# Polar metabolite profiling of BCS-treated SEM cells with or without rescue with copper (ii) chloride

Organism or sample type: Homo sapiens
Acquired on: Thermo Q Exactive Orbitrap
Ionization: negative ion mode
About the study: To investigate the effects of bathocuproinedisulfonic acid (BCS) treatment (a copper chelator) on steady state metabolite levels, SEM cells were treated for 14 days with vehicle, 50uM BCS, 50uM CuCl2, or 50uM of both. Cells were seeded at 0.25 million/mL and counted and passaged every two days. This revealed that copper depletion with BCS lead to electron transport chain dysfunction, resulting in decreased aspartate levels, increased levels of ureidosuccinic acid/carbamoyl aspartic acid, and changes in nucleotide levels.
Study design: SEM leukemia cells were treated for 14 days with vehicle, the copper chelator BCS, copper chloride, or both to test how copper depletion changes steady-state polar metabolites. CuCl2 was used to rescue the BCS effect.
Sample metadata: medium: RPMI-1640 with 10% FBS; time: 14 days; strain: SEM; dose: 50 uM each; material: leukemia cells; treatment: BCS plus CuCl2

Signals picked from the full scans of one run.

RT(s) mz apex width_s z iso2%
156 166.054 1.4e6 9 - -
156 149.001 2.3e5 14 - -
156 225.077 1.3e5 20 - -
158 165.056 2.9e5 14 - -
158 237.041 2.7e5 15 - -
158 123.045 2.3e5 18 - -
158 180.005 2.3e5 12 - -
158 151.999 1.5e5 15 - -
159 74.991 2.4e5 67 - -
159 181.051 1.4e5 15 - -
159 93.001 1.3e5 63 - -
159 93.019 1.2e5 46 - -
160 225.041 4.6e5 17 - -
161 299.041 2.9e5 13 - -
161 92.022 2.2e5 26 - -
161 85.029 1.7e5 84 - -
161 221.946 1.7e5 6 - -
162 398.970 1.6e5 21 - -
162 154.999 1.2e6 12 1 -
162 241.036 6.6e5 18 1 -
162 217.036 3.0e5 14 - -
162 261.041 1.9e5 14 - -
162 394.976 1.8e5 8 - -
162 139.007 1.4e5 20 - -
162 209.046 1.3e5 32 - -
164 83.014 1.1e6 11 - -
164 181.992 1.4e5 11 - -
164 207.030 1.0e5 27 - -
165 305.031 1.8e6 15 1 -
165 261.937 1.8e6 14 1 -
165 192.067 8.4e5 38 1 -
166 297.062 2.3e5 24 - -
166 335.041 2.3e5 21 - -
167 126.012 1.6e6 15 1 38
167 194.046 2.5e5 17 - -
167 109.029 2.1e5 12 - -
167 364.061 1.8e5 21 - -
167 306.968 1.6e5 21 - -
167 389.986 1.6e5 17 - -
167 126.905 1.5e5 21 - -
167 284.024 1.4e5 18 - -
168 490.881 1.1e6 21 1 23
168 101.061 1.0e6 35 - -
168 259.045 4.4e5 15 - -
168 233.972 1.3e5 9 - -
168 148.041 1.1e5 15 - -
168 168.082 1.0e5 30 - -
170 577.124 8.4e5 30 1 12
170 209.009 4.0e5 14 - -
170 429.022 1.6e5 14 - -
170 550.953 1.4e5 21 - -
170 259.142 9.9e4 25 - -
171 542.054 1.7e5 26 - -
171 258.921 4.1e5 54 - -
171 179.996 3.4e5 72 - -
171 98.025 1.5e5 73 - -
171 153.979 1.4e5 20 - -
171 257.067 1.1e5 23 - -
171 557.026 1.1e5 29 - -
171 258.527 9.7e4 14 - -
172 521.066 2.6e5 27 1 -
172 247.046 1.2e5 14 - -
173 407.002 1.1e6 12 1 7
173 520.072 8.0e5 30 - -
173 541.050 5.9e5 29 - -
173 149.024 5.6e5 20 - -
173 180.989 3.1e5 98 - -
173 167.035 3.0e5 18 - -
173 413.942 2.9e5 17 1 -
173 150.002 1.9e5 72 - -
173 435.014 1.9e5 8 - -
173 150.990 1.2e5 51 - -
173 183.030 1.0e5 21 - -
173 551.947 9.5e4 22 - -
173 452.970 9.4e4 16 1 -
174 549.950 5.1e5 25 - -
174 211.025 1.8e6 9 1 -
174 190.055 1.2e6 14 1 -
174 222.982 8.5e5 48 - -
174 536.095 5.5e5 30 1 -
174 197.009 2.9e5 30 - -
174 442.932 2.3e5 22 1 20
174 147.020 2.1e5 52 - -
174 339.036 1.7e5 13 - -
174 192.013 1.7e5 25 - -
174 157.051 1.5e5 66 - -
174 325.057 1.5e5 29 - -
174 137.036 1.4e5 24 - -
174 185.009 1.1e5 14 - -
174 154.087 1.0e5 39 - -
176 178.051 3.7e5 12 - -
176 313.057 2.2e5 34 - -
176 182.046 1.5e5 24 - -
176 121.041 1.2e5 24 - -
176 88.004 9.8e4 47 - -
177 255.051 2.2e5 21 - -
177 409.151 1.2e5 9 - -
177 424.958 1.2e5 8 - -
177 353.049 1.1e6 9 1 4
177 366.970 3.8e5 28 - -
177 108.996 1.8e5 58 - -
177 113.024 1.7e5 26 - -
177 352.991 1.6e5 9 - -
177 371.017 1.4e5 13 1 -
177 105.019 1.3e5 31 - -
177 169.026 1.3e5 18 - -
177 99.045 1.1e5 18 - -
179 165.019 9.7e5 37 - -
179 415.007 4.0e5 14 - -
179 183.012 2.4e5 55 - -
179 141.019 1.7e5 27 - -
179 133.087 1.7e5 15 - -
179 113.036 1.2e5 11 - -
179 167.058 9.9e4 54 - -
179 186.114 9.8e4 14 - -
179 168.082 9.4e4 15 - -
180 161.989 1.5e5 58 - -
182 176.039 1.6e5 19 - -
183 446.971 2.4e5 35 1 -
183 197.021 3.7e5 17 - -
183 198.954 3.3e5 57 - -
183 154.947 1.8e5 50 - -
183 111.004 1.4e5 10 - -
183 77.013 1.1e5 57 - -
185 166.054 1.5e6 65 - -
185 172.958 4.5e5 53 - -
185 110.978 1.4e5 6 - -
185 232.925 1.3e5 4 - -
185 336.899 1.0e5 39 - -
186 137.024 2.7e5 27 - -
186 111.005 2.7e5 9 - -
186 111.012 2.5e5 10 - -
186 276.932 1.9e5 42 - -
186 298.914 1.4e5 49 - -
186 122.025 1.4e5 49 - -
188 169.098 2.1e5 79 - -
188 269.030 1.1e5 18 - -
188 183.066 1.0e5 15 - -
188 257.925 1.0e5 46 - -
189 397.947 7.7e5 13 - -
189 120.999 4.4e5 55 - -
189 211.061 4.3e5 13 - -
189 259.045 4.2e5 24 - -
189 248.973 3.9e5 82 - -
189 116.928 3.5e5 85 - -
189 185.046 1.8e5 28 - -
189 447.015 1.7e5 7 - -
189 544.966 1.4e5 42 - -
189 223.986 1.2e5 3 - -
189 181.014 1.2e5 21 - -
190 371.066 1.5e5 94 - -
191 110.991 1.5e6 10 - -
191 126.968 1.1e6 10 - -
191 480.891 3.3e5 25 - -
191 309.062 3.2e5 15 - -
191 199.025 2.1e5 22 - -
191 742.956 1.9e5 24 - -
191 243.051 1.7e5 20 - -
191 117.056 1.3e5 34 - -
191 137.036 1.1e5 12 - -
191 409.976 9.6e4 10 - -
192 221.155 1.3e5 13 - -
192 155.035 1.1e5 21 - -
194 179.035 2.4e5 18 - -
194 186.005 2.4e5 12 - -
194 494.970 1.9e5 49 - -
194 348.978 1.7e5 14 2 -
194 159.066 1.4e5 18 - -
194 229.035 9.9e4 4 - -
194 152.035 9.5e4 10 - -
195 166.999 3.7e5 16 - -
195 220.936 1.2e5 16 - -
195 301.995 1.0e5 7 - -
196 287.041 3.5e5 18 - -
196 458.977 1.7e5 19 - -
197 167.994 1.5e6 12 - -
197 204.981 8.8e5 15 - -
197 128.035 4.9e5 114 - -
197 257.030 3.5e5 12 - -
197 267.028 3.0e5 16 - -
197 100.986 1.8e5 81 - -
197 370.973 1.6e5 6 - -
197 321.966 1.3e5 12 - -
197 183.030 1.2e5 19 - -
197 488.911 1.1e5 13 - -
197 146.025 1.1e5 7 - -
197 294.982 1.0e5 6 - -
198 275.041 1.3e5 19 - -
198 458.961 1.3e5 21 - -
198 319.970 1.2e6 14 - -
198 290.979 3.8e5 22 - -
198 458.943 2.1e5 6 - -
198 99.009 2.1e5 15 - -
198 170.010 1.6e5 13 - -
198 127.040 1.6e5 72 - -
198 147.030 1.5e5 84 - -
198 217.036 1.5e5 16 - -
198 199.061 1.1e5 31 - -
198 173.082 1.0e5 6 - -
198 138.002 9.4e4 7 - -
200 171.030 3.5e5 16 - -
200 168.030 2.7e5 22 - -
200 584.910 2.1e5 14 - -
200 231.051 2.0e5 6 - -
200 87.009 1.7e5 84 - -
200 220.147 1.6e5 12 - -
200 127.004 1.5e5 30 - -
200 594.964 1.1e5 8 - -
201 552.934 5.4e5 13 - -
201 320.973 2.0e5 12 - -
201 89.024 9.0e5 18 - -
201 135.030 4.7e5 15 - -
201 383.967 2.7e5 19 - -
201 163.062 1.6e5 88 - -
201 131.035 1.5e5 51 - -
201 241.144 1.4e5 4 - -
201 450.915 1.1e5 16 - -
201 94.995 1.1e5 6 - -
202 453.991 2.5e5 16 - -
203 161.009 4.6e5 10 - -
203 153.988 2.2e5 7 - -
203 363.108 2.0e5 19 - -
203 118.005 1.7e5 60 - -
203 106.995 1.6e5 9 - -
203 380.977 1.5e5 7 - -
203 243.991 1.3e5 9 - -
203 608.890 1.2e5 18 - -
203 116.964 1.2e5 9 - -
204 427.049 1.5e5 6 - -
204 87.045 8.3e5 41 - -
204 117.019 5.9e5 15 - -
204 213.041 3.0e5 28 - -
204 177.997 1.7e5 16 - -
204 199.983 1.7e5 9 - -
204 375.939 1.6e5 16 - -
204 181.051 1.4e5 16 - -
204 71.014 1.2e5 7 - -
205 426.843 1.8e5 5 - -
205 262.018 1.7e5 17 - -
205 553.940 1.7e5 11 - -
205 408.981 1.0e5 13 - -
206 886.860 7.8e5 23 1 -
206 908.840 2.2e5 13 - -
206 145.051 2.1e5 18 - -
206 554.934 1.8e5 12 - -
206 94.990 1.7e5 6 - -
206 155.071 1.5e5 9 - -
206 169.098 1.2e5 7 - -
206 150.990 1.0e5 6 - -
207 458.842 1.6e5 30 - -
207 422.680 1.5e5 6 - -
207 878.868 4.0e5 15 - -
207 877.872 3.8e5 18 - -
207 184.969 2.6e5 7 - -
207 404.930 2.4e5 16 - -
207 171.961 1.9e5 10 - -
207 266.020 1.7e5 13 - -
207 504.915 1.4e5 11 - -
208 448.920 7.7e5 23 - -
208 382.973 5.0e5 25 - -
209 392.986 7.1e5 44 - -
209 462.901 4.6e5 34 - -
209 152.984 4.2e5 12 - -
209 154.993 2.4e5 9 - -
209 228.945 1.6e5 7 - -
209 262.961 1.4e5 6 - -
209 464.893 1.4e5 16 - -
210 876.870 1.1e6 16 - -
210 426.704 7.0e5 7 - -
210 888.857 3.2e5 16 - -
210 158.127 1.9e5 7 - -
210 108.996 1.6e5 6 - -
210 164.035 1.5e5 22 - -
210 288.975 1.1e5 5 - -
211 638.030 1.1e5 19 - -
211 260.923 6.3e5 31 - -
211 184.955 2.7e5 6 - -
211 155.988 2.2e5 6 - -
213 106.736 5.8e5 28 - -
213 111.986 2.9e5 9 - -
213 96.977 2.6e5 100 - -
213 140.989 1.9e5 7 - -
213 263.954 1.9e5 13 - -
213 83.991 1.9e5 9 - -
213 163.062 1.9e5 7 - -
213 366.989 1.7e5 7 - -
213 261.149 1.5e5 5 - -
213 241.035 1.2e5 8 - -
213 81.976 1.2e5 6 - -
214 520.963 2.6e5 6 - -
214 152.971 1.6e6 38 - -
214 280.983 3.2e5 6 - -
214 136.994 2.7e5 22 - -
214 431.254 2.5e5 13 - -
214 185.082 2.4e5 9 - -
214 169.988 2.3e5 18 - -
214 80.980 2.0e5 16 - -
216 261.959 1.4e6 20 - -
216 212.965 1.2e6 22 - -
216 151.963 1.1e6 32 - -
216 426.976 8.7e5 19 - -
216 430.940 5.9e5 9 - -
216 101.024 5.4e5 12 - -
216 76.970 4.7e5 107 - -
216 322.981 3.2e5 16 - -
216 84.975 3.1e5 12 - -
216 76.012 3.1e5 104 - -
216 136.990 2.9e5 10 - -
217 153.007 1.9e6 38 - -
217 426.704 8.0e5 8 - -
217 92.014 6.0e5 16 - -
217 383.950 5.2e5 7 - -
217 230.962 4.3e5 10 - -
217 526.861 4.2e5 22 - -
217 143.966 3.4e5 13 - -
217 184.894 3.0e5 16 - -
217 167.989 2.7e5 21 - -
218 294.960 1.8e6 39 - -
219 426.898 7.2e5 13 - -
219 427.171 7.1e5 12 - -
219 426.712 4.5e5 14 - -
219 127.967 2.9e5 7 - -
219 414.920 2.8e5 10 - -
219 125.997 2.8e5 18 - -
220 156.966 9.9e5 23 - -
220 844.899 8.6e5 13 - -
220 155.963 6.0e5 16 - -
220 98.991 4.3e5 6 - -
221 426.985 1.4e6 25 - -
222 113.960 7.4e5 19 - -
222 141.955 7.4e5 16 - -
222 274.983 7.1e5 5 - -
222 120.999 6.2e5 22 - -
222 220.179 4.0e5 5 - -
222 335.947 3.1e5 6 - -
223 153.989 8.3e5 15 - -
223 384.944 5.9e5 12 - -
223 187.960 5.5e5 16 - -
225 200.956 1.4e6 19 - -
225 825.913 1.3e6 10 - -
225 109.983 6.0e5 10 - -
225 139.985 5.2e5 7 - -
225 91.438 5.0e5 9 - -
226 197.977 1.4e6 6 - -
226 302.967 9.4e5 10 - -
226 190.970 8.6e5 16 - -
226 108.975 6.6e5 13 - -
226 293.953 6.5e5 8 - -
226 122.993 6.0e5 6 - -
226 80.965 5.0e5 114 - -
228 812.923 1.6e6 18 - -
228 185.960 1.3e6 34 - -
228 128.964 1.2e6 34 - -
228 88.107 5.3e5 6 - -
228 395.756 4.7e5 7 - -
229 306.842 6.2e5 6 - -
230 395.050 1.1e6 10 - -
230 416.947 9.1e5 11 - -
230 92.014 8.5e5 7 - -
230 398.796 5.2e5 6 - -
233 275.013 9.5e5 9 - -
233 126.990 8.0e5 6 - -
235 88.107 8.4e5 7 - -
236 184.023 1.5e6 10 - -
238 153.989 1.9e6 20 - -
238 212.018 1.1e6 10 - -
239 87.996 2.0e6 7 - -
239 168.045 1.5e6 15 - -
241 178.992 1.6e6 10 - -
241 205.982 1.2e6 9 - -
243 396.176 7.0e5 5 - -
244 205.974 1.6e6 16 - -
244 173.007 1.6e6 12 - -
244 229.016 1.4e6 4 - -
244 391.184 1.1e6 6 - -
244 78.906 9.5e5 7 - -
245 189.979 1.4e6 13 - -
245 260.005 1.3e6 4 - -
245 259.963 1.3e6 7 - -
247 241.974 1.4e6 23 - -
247 286.971 1.1e6 10 - -
248 399.960 7.3e5 7 - -
248 229.954 1.1e6 7 - -
249 394.880 2.0e6 7 - -
251 200.013 1.8e6 15 - -
251 396.175 1.1e6 6 - -
251 171.996 9.7e5 6 - -
255 139.029 1.7e6 22 - -
257 398.803 1.7e6 22 - -
257 78.906 1.3e6 12 - -
258 219.983 1.7e6 6 - -
261 325.998 1.8e6 7 - -
261 391.181 1.9e6 13 - -
261 263.972 1.8e6 7 - -
261 176.984 1.8e6 6 - -
263 259.966 1.5e6 6 - -
263 229.975 1.5e6 4 - -
265 138.942 1.9e6 25 - -
267 391.179 1.7e6 9 - -
267 273.965 5.7e5 7 - -
